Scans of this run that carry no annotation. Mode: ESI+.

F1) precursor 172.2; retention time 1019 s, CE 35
strong (>30%): 130.8
medium (5-30%): 154.0 152.9 148.7 133.4 125.9 112.9

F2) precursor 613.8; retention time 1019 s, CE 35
strong (>30%): 595.7 485.2
medium (5-30%): 505.4 355.0

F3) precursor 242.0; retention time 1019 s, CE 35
strong (>30%): 200.9
medium (5-30%): 224.1 219.1 109.5
weak (<5%): 196.1 166.7 92.7 87.8

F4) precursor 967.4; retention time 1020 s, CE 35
strong (>30%): 949.5 698.8

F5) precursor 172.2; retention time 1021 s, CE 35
strong (>30%): 154.0 130.9
medium (5-30%): 136.0
weak (<5%): 127.9 112.5

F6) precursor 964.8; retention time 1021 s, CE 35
strong (>30%): 941.1 827.5 423.1

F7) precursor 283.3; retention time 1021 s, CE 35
strong (>30%): 265.0
medium (5-30%): 247.6 237.2 195.2 191.3 187.2 177.3 121.1 94.9

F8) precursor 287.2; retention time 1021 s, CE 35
strong (>30%): 269.0 245.8 111.1

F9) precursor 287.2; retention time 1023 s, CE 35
strong (>30%): 269.0 267.0 198.5 147.2
medium (5-30%): 259.0 247.9 243.5 224.9 208.7 171.0

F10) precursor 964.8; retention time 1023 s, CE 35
strong (>30%): 533.3

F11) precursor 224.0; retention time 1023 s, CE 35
strong (>30%): 207.3 182.9
medium (5-30%): 207.9 201.0

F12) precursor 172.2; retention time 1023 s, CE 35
strong (>30%): 130.9
medium (5-30%): 154.9 154.0 148.7 115.9
weak (<5%): 105.2 88.0

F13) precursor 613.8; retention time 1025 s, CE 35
strong (>30%): 595.6 586.0 537.5 518.6 415.4
medium (5-30%): 608.9 563.9 281.2

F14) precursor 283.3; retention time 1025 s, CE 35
strong (>30%): 265.4 247.0 221.1
medium (5-30%): 241.1 225.1 209.0 195.0 185.1 181.3 177.0 168.9 151.0 136.9 95.2

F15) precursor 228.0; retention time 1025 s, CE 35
strong (>30%): 186.9
medium (5-30%): 210.2 192.9
weak (<5%): 201.0 174.6 168.3 95.1

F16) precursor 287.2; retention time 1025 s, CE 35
strong (>30%): 269.2 246.3 245.1 199.0 189.0

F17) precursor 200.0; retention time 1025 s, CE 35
strong (>30%): 158.9
weak (<5%): 182.2 112.1 111.0 108.1

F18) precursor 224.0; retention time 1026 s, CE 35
strong (>30%): 206.7 182.9
weak (<5%): 208.2 207.6 177.6 159.0

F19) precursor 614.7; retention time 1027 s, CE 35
strong (>30%): 572.8
medium (5-30%): 443.2 163.1

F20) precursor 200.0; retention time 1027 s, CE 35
strong (>30%): 159.0
medium (5-30%): 181.8

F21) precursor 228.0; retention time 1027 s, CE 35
strong (>30%): 186.9
medium (5-30%): 207.0
weak (<5%): 209.7 113.2

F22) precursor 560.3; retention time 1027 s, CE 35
strong (>30%): 541.9 533.3
medium (5-30%): 522.0 514.8

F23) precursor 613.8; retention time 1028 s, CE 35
strong (>30%): 600.8 572.8 571.9 371.9 357.4 309.2
medium (5-30%): 596.8 411.5

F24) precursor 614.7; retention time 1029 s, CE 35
strong (>30%): 177.8

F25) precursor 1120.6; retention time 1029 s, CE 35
strong (>30%): 778.2 766.4

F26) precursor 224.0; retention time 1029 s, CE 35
strong (>30%): 207.2 182.9
medium (5-30%): 222.2 205.8 204.0
weak (<5%): 193.2

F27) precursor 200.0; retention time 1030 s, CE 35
strong (>30%): 158.8
medium (5-30%): 199.7
weak (<5%): 107.0 97.2 87.0 82.2

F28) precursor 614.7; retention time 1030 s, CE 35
strong (>30%): 597.5

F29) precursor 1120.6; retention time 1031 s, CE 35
strong (>30%): 1102.4 646.3

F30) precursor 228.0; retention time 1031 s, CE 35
strong (>30%): 186.9
medium (5-30%): 210.1
weak (<5%): 228.0 208.0

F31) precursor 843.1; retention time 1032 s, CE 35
strong (>30%): 230.5

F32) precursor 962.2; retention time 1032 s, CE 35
strong (>30%): 376.1 299.9

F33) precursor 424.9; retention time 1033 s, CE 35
strong (>30%): 383.5 373.9
medium (5-30%): 408.0

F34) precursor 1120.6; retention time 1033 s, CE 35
strong (>30%): 924.1 819.5 770.2 539.4

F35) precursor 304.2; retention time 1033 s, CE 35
strong (>30%): 286.9 219.9
medium (5-30%): 281.3 277.0 276.0 262.9 259.0 226.5 199.0 191.0
weak (<5%): 263.8

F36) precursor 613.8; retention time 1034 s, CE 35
strong (>30%): 572.8 570.8

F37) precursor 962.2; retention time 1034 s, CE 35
strong (>30%): 666.1 390.6

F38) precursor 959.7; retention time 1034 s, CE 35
strong (>30%): 913.2

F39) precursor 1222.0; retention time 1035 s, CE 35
strong (>30%): 1222.1 1207.2 1091.2 1090.3 990.1 977.9 890.3 879.2 866.8 512.2
medium (5-30%): 1084.9 877.8 778.4 666.3

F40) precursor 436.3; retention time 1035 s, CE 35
strong (>30%): 392.1
medium (5-30%): 419.0 407.7 401.1 391.0 280.2

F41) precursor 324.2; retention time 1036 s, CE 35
strong (>30%): 268.1

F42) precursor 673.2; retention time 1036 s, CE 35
strong (>30%): 624.6
medium (5-30%): 673.4 593.1

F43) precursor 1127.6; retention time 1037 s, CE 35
strong (>30%): 954.2

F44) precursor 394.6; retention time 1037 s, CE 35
strong (>30%): 376.8 375.9 356.1 348.2 201.6

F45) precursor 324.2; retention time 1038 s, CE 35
strong (>30%): 268.1

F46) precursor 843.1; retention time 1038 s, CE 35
strong (>30%): 825.8 824.5 689.9 418.4

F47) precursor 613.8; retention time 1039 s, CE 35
strong (>30%): 587.5
medium (5-30%): 613.7 568.8 454.9 430.2 207.9

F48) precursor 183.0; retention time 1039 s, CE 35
strong (>30%): 141.8

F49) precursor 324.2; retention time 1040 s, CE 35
strong (>30%): 268.1

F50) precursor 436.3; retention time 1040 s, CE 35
strong (>30%): 391.2
medium (5-30%): 417.9 331.0

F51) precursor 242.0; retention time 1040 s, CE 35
strong (>30%): 200.9
medium (5-30%): 224.9 224.1 210.1 199.9 163.9 150.2 114.6

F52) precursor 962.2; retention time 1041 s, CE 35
strong (>30%): 944.7 327.2

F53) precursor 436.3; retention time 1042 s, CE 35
strong (>30%): 391.0
weak (<5%): 391.6 333.3

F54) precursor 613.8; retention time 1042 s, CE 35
strong (>30%): 606.0 593.7 584.6 583.3 534.8

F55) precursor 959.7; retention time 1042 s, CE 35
strong (>30%): 602.6 528.9 409.8

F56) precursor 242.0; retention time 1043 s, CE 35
strong (>30%): 200.9

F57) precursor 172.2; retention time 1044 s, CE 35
strong (>30%): 130.9
medium (5-30%): 154.8 153.7

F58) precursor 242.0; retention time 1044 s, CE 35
strong (>30%): 200.9
medium (5-30%): 218.9
weak (<5%): 225.0 206.3 205.2

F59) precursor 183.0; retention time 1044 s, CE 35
strong (>30%): 141.8
weak (<5%): 164.8

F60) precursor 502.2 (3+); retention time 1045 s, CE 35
strong (>30%): 460.9

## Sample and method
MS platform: LTQ-FT (Thermo Fisher Scientific)
Sample: blank or medium control
Title: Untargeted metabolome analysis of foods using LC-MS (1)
